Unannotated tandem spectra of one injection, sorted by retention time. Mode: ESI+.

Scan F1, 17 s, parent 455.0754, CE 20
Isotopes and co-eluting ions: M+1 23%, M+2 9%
* 111.0851,148
* 122.0282,156
* 152.0593,163
* 187.0490,230
* 239.2101,178
* 239.2683,467
* 255.0647,1000

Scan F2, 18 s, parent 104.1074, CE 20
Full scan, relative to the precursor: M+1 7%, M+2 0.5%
* 104.1090,1000

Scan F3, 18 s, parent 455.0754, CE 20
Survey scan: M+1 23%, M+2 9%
* 235.1691,123
* 255.0543,1000
* 255.0717,510
* 278.0509,123
* 278.8687,129

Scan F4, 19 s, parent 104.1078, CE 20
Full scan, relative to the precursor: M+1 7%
* 104.1131,1000

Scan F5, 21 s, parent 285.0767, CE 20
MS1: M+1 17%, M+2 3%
* 115.0484,144
* 118.0431,219
* 121.1046,122
* 124.0134,143
* 141.0688,175
* 157.0630,89
* 168.0555,158
* 169.0661,70
* 185.0723,89
* 204.1088,197
* 213.0479,118
* 214.0585,128
* 215.0696,71
* 229.0911,111
* 242.0495,80
* 242.0634,69
* 270.0511,1000
* 271.0552,75

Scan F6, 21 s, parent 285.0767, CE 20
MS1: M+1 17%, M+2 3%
* 111.0434,223
* 118.0417,217
* 119.0435,127
* 125.1005,369
* 132.0908,118
* 144.0576,112
* 153.1236,101
* 168.0568,107
* 169.0672,137
* 183.0778,107
* 186.0579,191
* 197.0568,189
* 225.0586,296
* 242.0560,1000
* 255.0626,180
* 270.0373,140
* 270.0559,508
* 271.0467,140

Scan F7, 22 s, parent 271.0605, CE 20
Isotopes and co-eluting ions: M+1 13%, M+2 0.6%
* 119.0449,91
* 147.0453,74
* 149.0276,231
* 153.0209,750
* 165.0166,140
* 169.0653,180
* 170.0793,229
* 187.0632,68
* 197.0546,69
* 197.0636,60
* 198.0635,86
* 200.0594,62
* 215.0683,337
* 216.0739,71
* 243.0636,186
* 243.0767,116
* 253.0463,224
* 271.0640,1000

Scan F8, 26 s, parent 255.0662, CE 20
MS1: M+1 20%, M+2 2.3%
* 109.0993,333
* 127.1046,218
* 137.0335,249
* 138.0267,391
* 141.0838,190
* 149.0251,276
* 152.0602,327
* 152.0694,373
* 153.0809,190
* 159.1191,167
* 171.0721,190
* 180.0536,345
* 180.1487,172
* 181.0635,1000
* 181.9097,305
* 199.0786,310
* 227.0755,339
* 237.0509,167

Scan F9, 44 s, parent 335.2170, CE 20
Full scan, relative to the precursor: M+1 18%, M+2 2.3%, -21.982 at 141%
* 109.0980,463
* 119.0794,585
* 140.0416,488
* 154.1284,488
* 171.1169,1000
* 179.1485,463
* 203.1740,488
* 236.0712,463
* 257.1194,683
* 323.3354,659

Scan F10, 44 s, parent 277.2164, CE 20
* 107.0886,301
* 108.0872,183
* 110.0774,157
* 121.0312,164
* 121.1087,170
* 122.0356,144
* 123.0042,196
* 129.0783,301
* 130.0781,151
* 131.0868,164
* 135.1360,288
* 147.0865,190
* 147.1205,341
* 149.0244,1000
* 149.1304,334
* 173.1371,164
* 176.1592,242
* 209.1573,157

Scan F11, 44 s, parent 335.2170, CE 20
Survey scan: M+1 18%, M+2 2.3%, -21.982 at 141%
* 121.1039,161
* 133.1075,161
* 144.0992,168
* 147.0843,182
* 159.1171,175
* 191.1039,241
* 203.1447,153
* 335.2175,1000

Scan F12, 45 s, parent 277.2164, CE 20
* 101.0631,246
* 105.0671,85
* 107.0914,121
* 109.0724,77
* 117.0697,145
* 120.0819,129
* 121.0332,109
* 133.0326,101
* 133.0996,133
* 139.0794,226
* 145.1031,117
* 149.0251,1000
* 150.0196,198
* 150.0261,141
* 161.1307,93
* 163.0854,97
* 177.0968,93
* 201.0392,85

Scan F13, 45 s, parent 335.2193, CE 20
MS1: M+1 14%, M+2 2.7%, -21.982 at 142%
* 124.1110,527
* 137.0987,284
* 147.1196,338
* 159.1223,324
* 179.1125,378
* 231.0819,324
* 335.2191,1000

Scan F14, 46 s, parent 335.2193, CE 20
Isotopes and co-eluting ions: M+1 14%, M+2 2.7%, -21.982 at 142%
* 115.0731,638
* 134.1006,660
* 219.1063,1000
* 242.9433,617
* 277.2153,490
* 320.2281,596

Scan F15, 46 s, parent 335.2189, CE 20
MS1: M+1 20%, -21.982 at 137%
* 119.0915,629
* 141.0885,858
* 170.0937,1000
* 286.1505,600

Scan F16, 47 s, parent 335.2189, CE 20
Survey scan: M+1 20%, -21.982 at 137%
* 106.0550,1000
* 115.0747,250
* 121.0964,430
* 136.0557,333
* 167.8911,250
* 173.0859,292
* 205.0948,347
* 237.9004,305

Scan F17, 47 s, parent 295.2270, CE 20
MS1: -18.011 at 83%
* 107.0504,492
* 107.0977,302
* 109.1068,1000
* 117.0675,444
* 131.0870,317
* 131.0974,540
* 135.1214,349
* 146.1045,730
* 147.1186,810
* 151.1088,333
* 161.1031,349
* 177.0943,317
* 180.1437,365
* 187.1447,381
* 205.1345,873
* 207.1729,365
* 237.1040,460
* 277.1689,349

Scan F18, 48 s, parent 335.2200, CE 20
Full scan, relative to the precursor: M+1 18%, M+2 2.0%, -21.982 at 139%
* 105.0708,59
* 129.9761,88
* 137.0648,59
* 137.0938,197
* 149.0326,62
* 219.1736,77
* 294.2069,62
* 335.2162,1000

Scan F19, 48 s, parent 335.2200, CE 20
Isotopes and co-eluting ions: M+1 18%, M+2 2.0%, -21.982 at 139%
* 119.0887,389
* 135.0833,352
* 140.0399,518
* 167.8798,1000
* 218.9038,463

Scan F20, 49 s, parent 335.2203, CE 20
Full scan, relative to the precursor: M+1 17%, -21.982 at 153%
* 158.0669,237
* 165.8336,181
* 176.0632,1000
* 199.9341,151

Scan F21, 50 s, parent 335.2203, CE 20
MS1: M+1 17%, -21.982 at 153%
* 125.0835,544
* 129.0643,587
* 140.1237,652
* 214.1496,522
* 247.9301,391
* 295.0214,1000

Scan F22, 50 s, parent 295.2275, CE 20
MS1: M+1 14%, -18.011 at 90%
* 107.0573,311
* 107.0777,236
* 111.0825,98
* 113.1018,151
* 115.9725,1000
* 117.0560,413
* 121.0697,360
* 121.1080,151
* 123.0829,102
* 125.1003,133
* 131.0949,147
* 135.1144,120
* 137.1018,236
* 177.1323,102

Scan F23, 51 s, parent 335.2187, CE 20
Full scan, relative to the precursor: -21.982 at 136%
* 113.0955,1000
* 151.1537,967
* 195.1163,600
* 203.1509,667
* 335.2200,600

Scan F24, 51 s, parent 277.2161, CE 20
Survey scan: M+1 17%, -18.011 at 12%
* 107.0892,86
* 109.1031,309
* 121.0288,148
* 121.1058,86
* 122.0452,105
* 123.0892,113
* 123.1272,70
* 132.0979,109
* 135.0964,78
* 135.1223,160
* 147.1158,78
* 149.0226,1000
* 153.0905,90
* 159.0822,98
* 159.1109,98
* 167.9960,70
* 190.1445,90

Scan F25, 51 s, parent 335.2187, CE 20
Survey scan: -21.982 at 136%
* 101.0630,158
* 189.1662,219
* 191.1362,456
* 222.1657,158
* 248.2146,167
* 320.2483,184
* 335.2162,1000

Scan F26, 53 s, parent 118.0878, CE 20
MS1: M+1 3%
* 115.0808,1000

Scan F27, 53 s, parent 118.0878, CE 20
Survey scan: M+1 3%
* 118.0919,1000

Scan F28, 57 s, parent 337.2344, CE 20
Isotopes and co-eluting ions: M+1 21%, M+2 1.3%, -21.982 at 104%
* 107.0867,426
* 108.0425,370
* 109.0762,333
* 109.0967,611
* 109.1066,370
* 113.0587,352
* 113.0939,426
* 123.0412,426
* 127.1158,1000
* 147.1279,389
* 237.1157,426
* 240.1835,445
* 285.1776,426
* 320.2515,426

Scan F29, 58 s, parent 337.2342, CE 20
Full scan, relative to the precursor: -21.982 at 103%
* 105.0756,154
* 113.0937,250
* 122.1170,412
* 138.1048,309
* 147.0733,147
* 179.1373,140
* 187.1420,140
* 197.1103,154
* 223.1969,169
* 236.0436,132
* 279.2338,154
* 283.1937,162
* 337.2324,1000

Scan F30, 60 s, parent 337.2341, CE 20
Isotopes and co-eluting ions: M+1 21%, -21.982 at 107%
* 107.0479,1000
* 108.0574,345
* 117.0704,362
* 123.0652,431
* 124.0905,604
* 124.1122,414
* 140.1133,569
* 149.0583,345
* 151.1089,569
* 153.0634,569
* 186.1010,310
* 193.0406,310
* 290.1704,431

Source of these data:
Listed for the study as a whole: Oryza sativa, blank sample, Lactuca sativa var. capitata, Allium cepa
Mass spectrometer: Waters Xevo G2 Q-Tof
Run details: tissue: seed; organism: Glycine max
Project: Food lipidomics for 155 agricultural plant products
